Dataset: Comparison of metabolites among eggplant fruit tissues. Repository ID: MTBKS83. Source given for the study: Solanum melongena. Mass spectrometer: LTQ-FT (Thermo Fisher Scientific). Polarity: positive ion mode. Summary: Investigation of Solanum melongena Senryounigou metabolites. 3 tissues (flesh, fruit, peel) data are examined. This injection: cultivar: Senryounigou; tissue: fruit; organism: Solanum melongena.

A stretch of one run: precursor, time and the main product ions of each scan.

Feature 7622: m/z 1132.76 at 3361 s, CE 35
	m_z:1101.46 | h:100
	m_z:1043.47 | h:4
	m_z:1102.43 | h:4
	m_z:665.33 | h:3

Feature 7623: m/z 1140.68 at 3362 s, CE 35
	m_z:1081.65 | h:100
	m_z:1082.65 | h:56
	m_z:1121.69 | h:36
	m_z:1122.69 | h:21
	m_z:1083.69 | h:18
	m_z:1123.68 | h:9
	m_z:1010.62 | h:5
	m_z:1084.58 | h:5
	m_z:1053.67 | h:4
	m_z:1011.66 | h:3
	m_z:1111.59 | h:2
	m_z:1112.65 | h:2
	m_z:1055.65 | h:2

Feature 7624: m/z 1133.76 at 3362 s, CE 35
	m_z:1101.44 | h:100
	m_z:1102.55 | h:51
	m_z:1044.43 | h:3
	m_z:665.42 | h:3
	m_z:1043.49 | h:2

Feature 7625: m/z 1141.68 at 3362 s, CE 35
	m_z:1081.63 | h:100
	m_z:1082.67 | h:67
	m_z:1121.66 | h:37
	m_z:1122.69 | h:27
	m_z:1083.67 | h:25
	m_z:1123.70 | h:10
	m_z:1084.66 | h:9
	m_z:1010.60 | h:5
	m_z:1124.61 | h:3
	m_z:1053.69 | h:3
	m_z:1011.58 | h:3
	m_z:1054.74 | h:3

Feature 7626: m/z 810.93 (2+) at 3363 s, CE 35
	m_z:736.62 | h:100
	m_z:680.56 | h:39
	m_z:679.85 | h:35
	m_z:1164.68 | h:18
	m_z:722.55 | h:18
	m_z:665.85 | h:16
	m_z:788.25 | h:16
	m_z:737.57 | h:11
	m_z:1165.57 | h:11
	m_z:793.29 | h:11
	m_z:1065.60 | h:9
	m_z:1066.64 | h:7
	m_z:1221.60 | h:6
	m_z:681.49 | h:6

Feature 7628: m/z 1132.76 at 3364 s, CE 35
	m_z:1101.44 | h:100
	m_z:1043.61 | h:4
	m_z:1083.56 | h:2
	m_z:665.47 | h:2

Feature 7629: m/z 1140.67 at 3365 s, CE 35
	m_z:1081.58 | h:100
	m_z:1082.66 | h:56
	m_z:1121.54 | h:37
	m_z:1122.68 | h:25
	m_z:1083.65 | h:23
	m_z:1123.67 | h:8
	m_z:1084.80 | h:6
	m_z:1053.61 | h:4
	m_z:1124.75 | h:3
	m_z:1010.64 | h:3
	m_z:1111.60 | h:3
	m_z:1054.55 | h:2
	m_z:1011.64 | h:2

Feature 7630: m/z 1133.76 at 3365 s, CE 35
	m_z:1101.49 | h:100
	m_z:1102.50 | h:47
	m_z:1043.44 | h:3
	m_z:1044.45 | h:2

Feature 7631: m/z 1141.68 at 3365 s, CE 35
	m_z:1081.63 | h:100
	m_z:1082.66 | h:59
	m_z:1121.71 | h:38
	m_z:1083.62 | h:22
	m_z:1122.70 | h:20
	m_z:1123.70 | h:11
	m_z:1084.72 | h:8
	m_z:1011.69 | h:3
	m_z:1053.73 | h:3
	m_z:1010.64 | h:3
	m_z:1111.57 | h:3
	m_z:1124.65 | h:2
	m_z:1085.74 | h:2
	m_z:914.58 | h:2

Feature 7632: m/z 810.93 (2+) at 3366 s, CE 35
	m_z:736.64 | h:100
	m_z:679.88 | h:49
	m_z:680.58 | h:33
	m_z:666.19 | h:19
	m_z:1164.62 | h:18
	m_z:788.26 | h:16
	m_z:1165.69 | h:15
	m_z:1221.66 | h:15
	m_z:793.57 | h:13
	m_z:737.56 | h:13
	m_z:722.68 | h:12
	m_z:1065.51 | h:11
	m_z:789.16 | h:8
	m_z:728.64 | h:7

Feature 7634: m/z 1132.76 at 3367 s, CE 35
	m_z:1101.44 | h:100
	m_z:1102.63 | h:4
	m_z:1043.42 | h:3
	m_z:665.27 | h:2
	m_z:892.24 | h:2

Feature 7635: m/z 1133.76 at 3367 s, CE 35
	m_z:1101.46 | h:100
	m_z:1102.47 | h:51
	m_z:665.38 | h:2

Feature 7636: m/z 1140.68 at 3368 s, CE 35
	m_z:1081.67 | h:100
	m_z:1082.65 | h:64
	m_z:1121.63 | h:38
	m_z:1122.69 | h:22
	m_z:1083.67 | h:22
	m_z:1123.85 | h:8
	m_z:1010.48 | h:6
	m_z:1084.67 | h:5
	m_z:1111.72 | h:3
	m_z:1054.64 | h:3
	m_z:1011.58 | h:3
	m_z:1053.57 | h:3
	m_z:1055.81 | h:2
	m_z:1124.89 | h:2

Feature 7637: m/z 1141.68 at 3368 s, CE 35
	m_z:1081.65 | h:100
	m_z:1082.64 | h:66
	m_z:1121.67 | h:36
	m_z:1083.63 | h:27
	m_z:1122.69 | h:25
	m_z:1123.74 | h:10
	m_z:1084.63 | h:7
	m_z:1053.74 | h:4
	m_z:1124.81 | h:4
	m_z:1010.68 | h:4
	m_z:1111.75 | h:3
	m_z:1054.75 | h:2
	m_z:1112.86 | h:2

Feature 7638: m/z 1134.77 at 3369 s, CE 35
	m_z:1101.46 | h:100
	m_z:1102.50 | h:98
	m_z:1103.51 | h:26
	m_z:1044.64 | h:2

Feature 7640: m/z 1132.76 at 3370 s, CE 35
	m_z:1101.47 | h:100
	m_z:1102.45 | h:5
	m_z:1043.37 | h:5
	m_z:665.32 | h:3
	m_z:1083.63 | h:3

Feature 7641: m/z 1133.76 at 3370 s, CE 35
	m_z:1101.45 | h:100
	m_z:1102.54 | h:47
	m_z:1043.36 | h:4

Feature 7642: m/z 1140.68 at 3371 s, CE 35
	m_z:1081.64 | h:100
	m_z:1082.69 | h:61
	m_z:1121.63 | h:42
	m_z:1083.68 | h:24
	m_z:1122.72 | h:20
	m_z:1123.70 | h:7
	m_z:1084.66 | h:4
	m_z:1010.57 | h:4
	m_z:1053.63 | h:4
	m_z:1111.56 | h:3
	m_z:1124.71 | h:3
	m_z:1054.69 | h:2
	m_z:914.46 | h:2

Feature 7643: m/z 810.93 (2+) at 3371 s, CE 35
	m_z:736.61 | h:100
	m_z:680.07 | h:65
	m_z:737.45 | h:26
	m_z:722.60 | h:25
	m_z:1164.62 | h:24
	m_z:788.06 | h:21
	m_z:666.15 | h:19
	m_z:793.70 | h:16
	m_z:681.11 | h:16
	m_z:1165.64 | h:15
	m_z:1221.73 | h:14
	m_z:788.85 | h:8
	m_z:1222.74 | h:8
	m_z:1065.58 | h:8

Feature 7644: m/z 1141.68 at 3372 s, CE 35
	m_z:1081.62 | h:100
	m_z:1082.67 | h:63
	m_z:1121.62 | h:39
	m_z:1122.63 | h:24
	m_z:1083.73 | h:23
	m_z:1123.67 | h:11
	m_z:1084.70 | h:4
	m_z:1010.58 | h:4
	m_z:1054.61 | h:4
	m_z:1011.59 | h:3
	m_z:1053.67 | h:2
	m_z:1124.83 | h:2

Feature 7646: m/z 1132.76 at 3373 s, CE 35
	m_z:1101.45 | h:100
	m_z:1102.60 | h:4
	m_z:1043.44 | h:4
	m_z:665.32 | h:2

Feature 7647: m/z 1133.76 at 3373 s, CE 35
	m_z:1101.49 | h:100
	m_z:1102.46 | h:49
	m_z:1043.38 | h:4

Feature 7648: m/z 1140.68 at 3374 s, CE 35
	m_z:1081.61 | h:100
	m_z:1082.66 | h:53
	m_z:1121.66 | h:34
	m_z:1122.67 | h:22
	m_z:1083.70 | h:21
	m_z:1123.63 | h:8
	m_z:1010.58 | h:5
	m_z:1084.80 | h:4
	m_z:1053.56 | h:3
	m_z:1054.67 | h:3
	m_z:1111.65 | h:2
	m_z:1124.61 | h:2

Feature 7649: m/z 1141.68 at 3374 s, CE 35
	m_z:1081.64 | h:100
	m_z:1082.64 | h:62
	m_z:1121.72 | h:40
	m_z:1083.65 | h:29
	m_z:1122.71 | h:22
	m_z:1123.69 | h:12
	m_z:1084.63 | h:7
	m_z:1010.58 | h:4
	m_z:1011.63 | h:3
	m_z:1124.88 | h:3
	m_z:1111.75 | h:3
	m_z:1054.78 | h:2

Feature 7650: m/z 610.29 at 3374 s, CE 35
	m_z:448.25 | h:100
	m_z:397.31 | h:96
	m_z:449.29 | h:31
	m_z:398.28 | h:27
	m_z:577.37 | h:23
	m_z:195.17 | h:22
	m_z:396.46 | h:12
	m_z:365.25 | h:11
	m_z:368.30 | h:11
	m_z:436.27 | h:11
	m_z:578.42 | h:10
	m_z:236.36 | h:9
	m_z:395.33 | h:6
	m_z:366.29 | h:4

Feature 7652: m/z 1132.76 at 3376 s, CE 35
	m_z:1101.47 | h:100
	m_z:1043.61 | h:4
	m_z:1102.51 | h:3
	m_z:665.41 | h:3

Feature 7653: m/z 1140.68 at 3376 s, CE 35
	m_z:1081.64 | h:100
	m_z:1082.63 | h:53
	m_z:1121.65 | h:33
	m_z:1122.69 | h:22
	m_z:1083.64 | h:21
	m_z:1123.77 | h:6
	m_z:1084.72 | h:6
	m_z:1010.67 | h:6
	m_z:1111.58 | h:3
	m_z:1053.66 | h:3
	m_z:1124.77 | h:2
	m_z:1054.73 | h:2

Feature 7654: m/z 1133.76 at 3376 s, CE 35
	m_z:1101.45 | h:100
	m_z:1102.55 | h:50
	m_z:1044.48 | h:3
	m_z:1043.37 | h:2
	m_z:665.36 | h:2

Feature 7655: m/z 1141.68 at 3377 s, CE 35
	m_z:1081.65 | h:100
	m_z:1082.66 | h:62
	m_z:1121.71 | h:39
	m_z:1083.67 | h:31
	m_z:1122.72 | h:26
	m_z:1123.73 | h:11
	m_z:1084.71 | h:8
	m_z:1010.63 | h:4
	m_z:1011.67 | h:4
	m_z:1054.68 | h:3
	m_z:1111.79 | h:3
	m_z:1124.67 | h:3
	m_z:1053.70 | h:2
	m_z:1085.74 | h:2

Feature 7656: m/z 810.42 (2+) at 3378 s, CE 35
	m_z:736.43 | h:100
	m_z:680.11 | h:82
	m_z:737.14 | h:69
	m_z:1164.62 | h:30
	m_z:788.10 | h:23
	m_z:680.90 | h:20
	m_z:1165.65 | h:19
	m_z:665.90 | h:18
	m_z:1221.66 | h:17
	m_z:666.67 | h:14
	m_z:1065.49 | h:13
	m_z:722.42 | h:12
	m_z:723.29 | h:11
	m_z:1066.72 | h:10

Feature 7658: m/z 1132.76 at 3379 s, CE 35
	m_z:1101.47 | h:100
	m_z:1043.47 | h:4
	m_z:1083.53 | h:3
	m_z:1102.50 | h:3
	m_z:665.36 | h:3

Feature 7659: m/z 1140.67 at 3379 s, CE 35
	m_z:1081.64 | h:100
	m_z:1082.63 | h:50
	m_z:1121.70 | h:42
	m_z:1083.63 | h:21
	m_z:1122.69 | h:19
	m_z:1123.66 | h:10
	m_z:1084.75 | h:7
	m_z:1053.72 | h:4
	m_z:1010.73 | h:4
	m_z:1111.73 | h:3
	m_z:879.48 | h:2

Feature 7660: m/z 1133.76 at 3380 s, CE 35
	m_z:1101.45 | h:100
	m_z:1102.54 | h:53
	m_z:1043.51 | h:4
	m_z:665.39 | h:2
	m_z:1044.75 | h:2

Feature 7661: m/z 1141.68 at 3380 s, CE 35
	m_z:1081.62 | h:100
	m_z:1082.64 | h:62
	m_z:1121.70 | h:39
	m_z:1122.70 | h:28
	m_z:1083.68 | h:25
	m_z:1123.70 | h:11
	m_z:1084.68 | h:8
	m_z:1010.63 | h:5
	m_z:1053.57 | h:3
	m_z:1054.62 | h:3
	m_z:1124.67 | h:2

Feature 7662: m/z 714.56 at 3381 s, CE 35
	m_z:696.39 | h:100
	m_z:534.56 | h:15
	m_z:571.45 | h:5
	m_z:533.96 | h:3
	m_z:697.62 | h:2
	m_z:552.05 | h:2
	m_z:516.80 | h:2

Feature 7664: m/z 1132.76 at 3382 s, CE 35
	m_z:1101.50 | h:100
	m_z:1043.61 | h:5
	m_z:665.39 | h:5
	m_z:1102.59 | h:3

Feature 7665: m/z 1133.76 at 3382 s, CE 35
	m_z:1101.50 | h:100
	m_z:1102.51 | h:47
	m_z:1100.90 | h:6
	m_z:1043.50 | h:3
	m_z:1044.56 | h:3
	m_z:665.40 | h:3

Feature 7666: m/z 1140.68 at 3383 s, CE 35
	m_z:1081.62 | h:100
	m_z:1082.72 | h:52
	m_z:1121.67 | h:37
	m_z:1122.63 | h:19
	m_z:1083.71 | h:18
	m_z:1123.67 | h:9
	m_z:1084.74 | h:6
	m_z:1010.42 | h:4
	m_z:1111.65 | h:3
	m_z:1011.66 | h:3
	m_z:1053.51 | h:2
	m_z:1124.69 | h:2

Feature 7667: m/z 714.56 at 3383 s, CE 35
	m_z:696.36 | h:100
	m_z:534.40 | h:14
	m_z:697.39 | h:5
	m_z:571.50 | h:4
	m_z:551.99 | h:3

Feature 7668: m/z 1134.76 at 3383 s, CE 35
	m_z:1101.51 | h:100
	m_z:1102.50 | h:85
	m_z:1103.50 | h:21

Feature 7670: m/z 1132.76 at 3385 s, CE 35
	m_z:1101.46 | h:100
	m_z:1102.55 | h:5
	m_z:1043.49 | h:4
	m_z:892.25 | h:2

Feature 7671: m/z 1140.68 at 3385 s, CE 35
	m_z:1081.60 | h:100
	m_z:1082.65 | h:55
	m_z:1121.69 | h:39
	m_z:1083.63 | h:27
	m_z:1122.66 | h:20
	m_z:1123.69 | h:6
	m_z:1084.72 | h:6
	m_z:1124.68 | h:4
	m_z:1010.56 | h:4
	m_z:1111.58 | h:3
	m_z:1054.61 | h:3
	m_z:1011.64 | h:3
	m_z:1053.59 | h:2

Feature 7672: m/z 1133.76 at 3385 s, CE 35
	m_z:1101.47 | h:100
	m_z:1102.46 | h:49
	m_z:1043.38 | h:3
	m_z:665.32 | h:2

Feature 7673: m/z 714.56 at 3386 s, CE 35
	m_z:696.39 | h:100
	m_z:534.41 | h:17
	m_z:697.43 | h:5
	m_z:552.16 | h:4
	m_z:571.50 | h:2

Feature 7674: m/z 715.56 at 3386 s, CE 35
	m_z:696.40 | h:100
	m_z:697.45 | h:40
	m_z:534.36 | h:13
	m_z:535.49 | h:5
	m_z:552.03 | h:4
	m_z:573.51 | h:3

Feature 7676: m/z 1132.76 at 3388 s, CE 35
	m_z:1101.46 | h:100
	m_z:665.49 | h:3
	m_z:1102.49 | h:3
	m_z:1043.45 | h:3

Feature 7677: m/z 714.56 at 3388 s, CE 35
	m_z:696.38 | h:100
	m_z:534.42 | h:15
	m_z:697.46 | h:4
	m_z:516.50 | h:3
	m_z:571.60 | h:2

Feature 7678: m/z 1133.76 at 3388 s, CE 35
	m_z:1101.45 | h:100
	m_z:1102.57 | h:43
	m_z:665.40 | h:2
	m_z:1044.51 | h:2

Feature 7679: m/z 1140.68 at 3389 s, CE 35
	m_z:1081.59 | h:100
	m_z:1082.59 | h:56
	m_z:1121.69 | h:38
	m_z:1122.63 | h:23
	m_z:1083.66 | h:21
	m_z:1084.73 | h:7
	m_z:1123.59 | h:7
	m_z:1010.71 | h:5
	m_z:1053.63 | h:3
	m_z:1124.69 | h:3
	m_z:914.61 | h:2
	m_z:1111.44 | h:2

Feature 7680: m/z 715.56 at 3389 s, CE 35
	m_z:696.37 | h:100
	m_z:697.39 | h:38
	m_z:534.37 | h:16
	m_z:535.40 | h:6
	m_z:551.99 | h:4
	m_z:573.48 | h:2

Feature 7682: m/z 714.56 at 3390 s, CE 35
	m_z:696.34 | h:100
	m_z:534.45 | h:17
	m_z:697.41 | h:4

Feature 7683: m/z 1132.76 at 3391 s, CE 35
	m_z:1101.45 | h:100
	m_z:1102.51 | h:5
	m_z:1043.47 | h:4
	m_z:665.30 | h:3

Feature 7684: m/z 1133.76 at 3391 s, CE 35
	m_z:1101.47 | h:100
	m_z:1102.47 | h:48
	m_z:1043.46 | h:3
	m_z:1044.56 | h:2

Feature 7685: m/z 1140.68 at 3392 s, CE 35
	m_z:1081.62 | h:100
	m_z:1082.68 | h:53
	m_z:1121.63 | h:36
	m_z:1083.69 | h:20
	m_z:1122.69 | h:20
	m_z:1123.69 | h:9
	m_z:1084.76 | h:8
	m_z:1010.59 | h:5
	m_z:1053.68 | h:4
	m_z:1011.54 | h:4
	m_z:1111.60 | h:3
	m_z:1124.70 | h:2

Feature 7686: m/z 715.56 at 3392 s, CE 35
	m_z:696.37 | h:100
	m_z:697.40 | h:40
	m_z:534.37 | h:16
	m_z:552.11 | h:5
	m_z:535.51 | h:5

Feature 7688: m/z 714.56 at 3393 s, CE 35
	m_z:696.40 | h:100
	m_z:534.43 | h:16
	m_z:697.35 | h:3
	m_z:516.47 | h:2

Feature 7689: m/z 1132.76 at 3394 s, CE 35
	m_z:1101.45 | h:100
	m_z:1043.41 | h:4
	m_z:1102.43 | h:4
	m_z:665.31 | h:3
	m_z:892.38 | h:3
	m_z:1083.69 | h:2

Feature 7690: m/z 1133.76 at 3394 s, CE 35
	m_z:1101.47 | h:100
	m_z:1102.60 | h:45
	m_z:1043.52 | h:3
	m_z:665.33 | h:2

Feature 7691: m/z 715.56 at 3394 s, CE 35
	m_z:696.40 | h:100
	m_z:697.44 | h:36
	m_z:534.42 | h:17
	m_z:552.10 | h:4
	m_z:535.38 | h:4
	m_z:516.54 | h:2

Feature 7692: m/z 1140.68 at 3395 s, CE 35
	m_z:1081.62 | h:100
	m_z:1082.70 | h:66
	m_z:1121.71 | h:36
	m_z:1122.68 | h:23
	m_z:1083.66 | h:23
	m_z:1123.75 | h:10
	m_z:1010.66 | h:6
	m_z:1084.74 | h:5
	m_z:1053.76 | h:5
	m_z:1054.72 | h:4
	m_z:1011.78 | h:3
	m_z:1124.81 | h:2
	m_z:1111.74 | h:2
	m_z:1112.81 | h:2
